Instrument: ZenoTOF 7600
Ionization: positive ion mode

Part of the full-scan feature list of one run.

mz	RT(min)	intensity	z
561.041	2.00	2.4e2	-
944.938	2.01	7.5e2	-
960.933	2.01	3.4e2	-
1263.909	2.01	2.4e2	-
1217.930	2.01	2.0e2	-
890.012	2.01	6.9e2	-
892.021	2.01	5.1e2	-
889.010	2.01	5.1e2	-
911.944	2.01	3.9e2	-
942.949	2.01	3.4e2	-
1209.986	2.01	2.9e2	-
962.910	2.01	2.9e2	-
857.025	2.01	2.7e2	-
658.925	2.01	2.6e2	-
1177.004	2.01	2.1e2	-
696.896	2.01	1.9e2	-
1317.851	2.01	1.7e2	-
873.019	2.01	5.6e2	-
566.042	2.01	5.2e2	-
606.012	2.01	4.2e2	-
585.043	2.01	3.7e2	-
929.945	2.01	3.4e2	-
641.959	2.01	3.1e2	-
517.125	2.01	1.9e2	-
1250.925	2.01	1.8e2	-
694.880	2.01	3.6e2	-
674.919	2.01	3.5e2	-
1195.999	2.01	2.0e2	1
1284.856	2.01	1.8e2	-
659.931	2.01	3.8e2	1
908.986	2.01	3.5e2	-
577.033	2.01	2.5e2	-
608.009	2.01	2.3e2	-
999.862	2.01	1.7e2	-
941.948	2.02	2.6e2	-
1162.005	2.02	2.5e2	1
1299.857	2.02	1.7e2	-
590.019	2.02	3.7e2	-
1264.913	2.02	3.3e2	-
940.964	2.02	2.4e2	-
